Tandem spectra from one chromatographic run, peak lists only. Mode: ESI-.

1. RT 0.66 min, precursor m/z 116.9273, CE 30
(90.0083, 14) (99.9246, 208) (116.9272, 999)

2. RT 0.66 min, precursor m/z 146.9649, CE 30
(120.2028, 916) (121.9623, 926) (121.9713, 999)

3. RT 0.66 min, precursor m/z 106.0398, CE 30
(79.0291, 28) (87.9616, 23) (90.0085, 32) (106.0398, 999)

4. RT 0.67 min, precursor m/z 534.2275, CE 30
(100.9324, 238) (115.9198, 999) (158.9742, 423) (205.1548, 97)
(349.4053, 117)

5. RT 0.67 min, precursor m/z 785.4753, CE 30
(183.9756, 409) (215.1083, 943) (215.1316, 999) (321.6548, 468)
(372.3776, 436) (373.7277, 456) (422.3690, 430) (490.4886, 431)

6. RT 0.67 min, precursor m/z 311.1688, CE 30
(183.0114, 52) (311.1688, 999)

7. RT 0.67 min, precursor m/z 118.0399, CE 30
(91.0287, 483) (100.9245, 681) (118.0397, 999)

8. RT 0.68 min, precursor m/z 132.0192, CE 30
(77.0131, 999) (80.1079, 201) (91.0287, 719)

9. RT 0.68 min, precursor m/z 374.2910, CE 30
(93.5584, 999)

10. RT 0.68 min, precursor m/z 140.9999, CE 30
(88.0083, 943) (136.1817, 999)

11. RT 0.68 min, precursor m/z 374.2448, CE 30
(93.5587, 13) (374.2450, 999)

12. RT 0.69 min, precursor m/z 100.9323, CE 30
(95.0453, 22) (100.9322, 999)

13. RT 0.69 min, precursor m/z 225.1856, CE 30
(207.1752, 13) (218.7514, 12) (225.1857, 999)

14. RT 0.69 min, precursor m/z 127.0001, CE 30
(88.0533, 999) (99.4686, 904)

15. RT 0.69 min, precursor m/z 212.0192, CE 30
(92.0493, 305) (134.0269, 49) (136.0427, 220) (141.0005, 333)
(146.0964, 462) (148.1121, 999) (156.0116, 204)

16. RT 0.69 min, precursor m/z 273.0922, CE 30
(93.0333, 999) (273.0923, 919)

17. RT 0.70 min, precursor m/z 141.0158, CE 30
(114.0089, 999) (116.9901, 945)

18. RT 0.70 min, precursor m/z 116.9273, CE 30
(90.0083, 19) (99.9246, 231) (116.9271, 999)

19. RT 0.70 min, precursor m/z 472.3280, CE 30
(269.2124, 999)

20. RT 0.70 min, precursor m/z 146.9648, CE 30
(111.7745, 999)

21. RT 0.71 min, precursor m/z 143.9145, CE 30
(99.9246, 999) (143.9145, 124)

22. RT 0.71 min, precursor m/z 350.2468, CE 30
(78.6954, 136) (85.7824, 140) (95.3494, 140) (133.7187, 165)
(135.7895, 154) (153.4828, 129) (214.3913, 999) (289.5159, 159)
(325.3423, 183)

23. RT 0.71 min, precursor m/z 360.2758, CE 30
(96.1766, 544) (121.1894, 469) (126.6011, 506) (162.0203, 527)
(220.7321, 999) (240.7139, 487) (318.9607, 519)

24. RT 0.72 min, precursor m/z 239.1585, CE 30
(104.8580, 8) (111.8670, 10) (239.1586, 999)

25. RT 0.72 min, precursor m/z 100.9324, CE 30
(99.9247, 821) (100.9323, 999) (100.9670, 28) (101.0596, 43)

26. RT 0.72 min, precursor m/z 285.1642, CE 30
(74.0738, 99) (81.9933, 95) (88.9108, 101) (174.1681, 128)
(202.9861, 311) (213.1481, 999) (239.1587, 942)

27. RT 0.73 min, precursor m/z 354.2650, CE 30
(88.0785, 569) (99.9244, 999) (257.2780, 687)

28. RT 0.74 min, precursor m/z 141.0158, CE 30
(107.5700, 228) (107.9951, 275) (141.0195, 999)

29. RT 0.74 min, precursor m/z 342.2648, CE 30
(71.3547, 791) (75.1919, 707) (75.6497, 812) (84.0399, 731)
(191.4327, 805) (210.3537, 823) (220.7380, 999)

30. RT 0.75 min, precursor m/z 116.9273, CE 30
(90.0083, 19) (99.9246, 220) (116.9272, 999)

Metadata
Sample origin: Homo sapiens
Mass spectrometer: Thermo Q Exactive HF hybrid Orbitrap
Treatment: fatty acid supplementation
Genotype: HADHA knockout
Material: iPSC-derived cardiomyocytes
Method: reversed phase C18, negative mode
Mass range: lowmz
Time: 6 days
Study: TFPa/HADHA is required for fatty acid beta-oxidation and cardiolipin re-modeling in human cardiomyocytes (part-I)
